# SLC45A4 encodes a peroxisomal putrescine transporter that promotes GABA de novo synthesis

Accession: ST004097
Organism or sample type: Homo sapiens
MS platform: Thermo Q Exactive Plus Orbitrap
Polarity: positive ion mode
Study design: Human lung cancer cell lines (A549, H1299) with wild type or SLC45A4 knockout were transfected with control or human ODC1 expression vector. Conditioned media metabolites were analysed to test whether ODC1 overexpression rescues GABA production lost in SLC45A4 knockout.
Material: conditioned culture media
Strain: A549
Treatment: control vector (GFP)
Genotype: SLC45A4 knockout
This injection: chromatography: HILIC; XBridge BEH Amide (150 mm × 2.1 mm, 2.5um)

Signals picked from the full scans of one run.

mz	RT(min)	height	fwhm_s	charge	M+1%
283.143	5.91	2.7e5	6	-	-
537.878	5.92	4.8e5	21	1	20
571.932	5.92	2.3e6	21	1	21
554.906	5.92	1.9e6	21	1	20
569.937	5.93	4.4e5	20	-	-
737.286	5.94	2.8e5	5	1	30
261.088	5.95	2.1e7	7	1	8
499.187	5.95	1.3e6	5	1	19
302.114	5.95	8.8e5	6	1	12
326.149	5.95	5.3e5	8	-	-
552.910	5.95	3.5e5	21	-	-
194.118	5.95	3.2e5	53	-	-
533.125	5.95	2.6e5	5	-	-
229.116	5.97	3.1e5	9	-	-
154.072	5.98	6.7e5	21	-	-
115.087	6.02	4.9e5	123	-	-
279.039	6.02	2.9e5	13	-	-
208.044	6.02	8.3e5	7	1	6
199.001	6.03	3.0e6	62	1	7
175.001	6.04	3.8e5	46	-	-
283.070	6.05	5.3e5	12	-	-
203.053	6.07	3.3e5	9	-	-
146.165	6.08	1.1e6	28	-	-
144.927	6.09	2.5e5	4	-	-
222.005	6.09	7.3e5	32	-	-
619.882	6.09	2.9e5	4	1	31
234.918	6.10	9.2e5	4	-	-
274.910	6.10	3.4e5	3	-	-
318.900	6.10	2.9e5	3	-	-
239.978	6.10	2.8e5	5	-	-
168.946	6.10	8.4e5	3	-	-
245.100	6.10	4.2e5	4	-	-
296.918	6.10	3.6e5	4	-	-
120.966	6.10	3.1e5	7	-	-
180.978	6.10	2.9e5	9	-	-
219.110	6.11	3.4e5	21	-	-
177.135	6.11	2.5e5	4	-	-
344.985	6.11	8.2e5	16	-	-
262.981	6.11	8.1e5	22	1	9
280.954	6.11	6.9e5	18	-	-
176.054	6.11	2.7e5	2	-	-
282.950	6.11	2.7e5	18	-	-
383.204	6.12	3.5e6	13	-	-
105.043	6.12	1.4e6	2	-	-
284.972	6.12	7.5e5	9	-	-
426.987	6.12	6.4e5	13	-	-
105.026	6.12	5.7e5	3	-	-
362.957	6.12	4.6e5	16	-	-
187.075	6.12	3.2e5	4	-	-
140.068	6.12	3.4e6	11	1	6
202.969	6.12	5.4e5	7	-	-
144.985	6.12	4.8e5	3	-	-
414.955	6.13	5.5e5	12	-	-
225.035	6.13	3.5e5	5	-	-
706.932	6.13	3.0e5	11	-	-
349.183	6.13	3.0e5	7	-	-
247.004	6.13	2.6e5	20	-	-
105.043	6.15	1.9e6	2	-	-
104.958	6.15	8.4e5	3	-	-
186.915	6.15	5.3e5	4	-	-
268.859	6.15	4.3e5	4	-	-
849.940	6.15	3.9e5	6	-	-
527.976	6.15	3.8e5	8	-	-
366.975	6.15	3.3e5	9	-	-
329.007	6.15	3.0e5	16	-	-
541.951	6.15	3.0e5	7	-	-
379.992	6.15	2.9e5	5	-	-
376.967	6.15	2.8e5	9	-	-
105.028	6.16	7.2e5	2	-	-
603.931	6.16	4.9e5	9	-	-
358.945	6.16	2.7e5	13	-	-
756.458	6.16	2.7e5	7	2	65
442.950	6.16	4.6e5	9	-	-
501.995	6.16	3.1e5	8	-	-
90.977	6.17	3.2e6	12	-	-
390.994	6.17	6.2e5	10	-	-
772.997	6.17	5.9e5	5	-	-
732.497	6.17	3.7e5	5	-	-
270.977	6.17	1.9e6	13	1	9
568.491	6.17	1.3e6	5	-	-
539.973	6.17	1.2e6	8	-	-
786.955	6.17	7.5e5	9	-	-
472.997	6.17	6.4e5	9	-	-
825.979	6.17	6.0e5	5	-	-
297.989	6.17	5.5e5	11	-	-
703.476	6.17	5.0e5	5	-	-
890.941	6.17	4.9e5	6	-	-
468.946	6.17	4.6e5	8	-	-
638.012	6.17	4.4e5	4	-	-
680.992	6.17	3.4e5	8	1	43
613.964	6.17	3.3e5	7	-	-
568.994	6.17	3.2e5	3	-	-
436.963	6.17	3.2e5	13	-	-
502.972	6.17	3.0e5	8	-	-
852.964	6.17	3.0e5	5	-	-
526.988	6.18	4.2e6	5	-	-
172.980	6.18	4.2e6	10	-	-
271.002	6.18	2.7e6	9	-	-
500.992	6.18	2.3e6	7	-	-
649.992	6.18	1.6e6	5	-	-
83.061	6.18	1.4e6	4	-	-
925.023	6.18	1.3e6	5	-	-
690.994	6.18	1.1e6	5	2	43
743.976	6.18	1.1e6	6	-	-
621.976	6.18	1.0e6	8	-	-
609.493	6.18	8.7e5	5	-	-
714.955	6.18	8.5e5	6	-	-
539.470	6.18	6.9e5	8	-	-
457.969	6.18	6.9e5	9	-	-
747.001	6.18	6.8e5	6	1	23
519.982	6.18	5.2e5	5	2	46
360.947	6.18	5.2e5	10	-	-
867.984	6.18	4.1e5	6	-	-
744.478	6.18	3.8e5	6	-	-
829.004	6.18	3.6e5	6	-	-
878.961	6.18	3.5e5	5	2	54
654.966	6.18	3.4e5	3	-	-
674.455	6.18	3.3e5	7	-	-
510.450	6.18	3.1e5	9	-	-
683.986	6.18	2.6e5	6	2	60
911.006	6.18	2.5e5	5	-	-
104.993	6.18	2.5e8	12	1	2
146.019	6.18	1.9e7	12	1	5
165.013	6.18	1.3e6	13	-	-
434.984	6.18	1.1e6	10	-	-
662.475	6.18	6.0e5	5	2	46
685.934	6.18	5.6e5	8	-	-
919.962	6.18	3.5e5	5	-	-
773.498	6.18	2.9e5	4	-	-
724.987	6.18	2.9e5	5	2	52
186.995	6.19	2.1e8	11	1	4
755.957	6.19	8.7e5	6	-	-
485.987	6.19	8.1e5	5	-	-
837.960	6.19	6.2e5	4	-	-
650.494	6.19	6.0e5	5	-	-
144.985	6.19	5.0e5	10	-	-
531.961	6.19	4.1e5	7	-	-
907.981	6.19	4.1e5	3	-	-
868.957	6.19	3.7e5	8	-	-
592.453	6.19	3.5e5	5	-	-
785.479	6.19	3.1e5	6	-	-
720.015	6.19	2.9e5	6	2	61
972.944	6.19	2.8e5	4	-	-
736.968	6.19	2.6e5	6	2	55
268.998	6.19	2.2e8	9	1	7
351.001	6.19	9.1e7	8	1	9
433.005	6.19	5.9e7	8	1	11
515.008	6.19	3.4e7	8	1	13
292.959	6.19	1.9e7	12	-	-
597.011	6.19	1.8e7	6	1	16
226.988	6.19	1.8e7	13	1	5
254.983	6.19	1.4e7	10	1	6
374.963	6.19	1.2e7	10	1	9
538.969	6.19	1.1e7	8	-	-
679.013	6.19	9.6e6	6	1	18
620.972	6.19	7.7e6	8	-	-
456.966	6.19	6.6e6	9	-	-
702.974	6.19	5.2e6	7	1	17
336.986	6.19	4.5e6	8	1	8
761.016	6.19	4.5e6	6	1	22
516.987	6.19	4.4e6	9	1	15
567.990	6.19	4.2e6	5	-	-
784.978	6.19	3.7e6	6	1	20
418.989	6.19	3.6e6	8	1	10
608.991	6.19	2.5e6	5	1	14
843.019	6.19	2.3e6	5	1	25
866.981	6.19	2.3e6	5	-	-
579.970	6.19	2.2e6	6	-	-
497.967	6.19	2.0e6	7	-	-
582.995	6.19	1.7e6	7	1	18
661.973	6.19	1.6e6	5	1	17
527.490	6.19	1.4e6	6	-	-
673.954	6.19	1.2e6	6	-	-
228.022	6.19	1.2e6	10	-	-
518.966	6.19	1.2e6	12	-	-
550.949	6.19	1.2e6	8	-	-
664.998	6.19	1.1e6	7	1	19
948.984	6.19	1.1e6	6	1	29
591.951	6.19	1.1e6	8	-	-
632.952	6.19	1.0e6	7	-	-
704.954	6.19	1.0e6	9	-	-
644.932	6.19	9.9e5	9	-	-
562.930	6.19	8.2e5	10	-	-
731.996	6.19	8.0e5	5	-	-
796.959	6.19	7.3e5	5	-	-
580.471	6.19	7.3e5	6	-	-
278.944	6.19	6.5e5	12	-	-
560.982	6.19	6.5e5	5	-	-
767.937	6.19	6.0e5	7	-	-
621.474	6.19	6.0e5	6	-	-
606.956	6.19	5.4e5	8	-	-
498.469	6.19	5.3e5	8	-	-
601.984	6.19	4.9e5	4	-	-
688.959	6.19	4.9e5	7	-	-
572.963	6.19	4.7e5	4	-	-
642.985	6.19	4.2e5	4	-	-
334.984	6.19	3.7e5	8	-	-
490.960	6.19	3.7e5	4	-	-
926.024	6.19	3.6e5	5	-	-
770.963	6.19	3.5e5	7	-	-
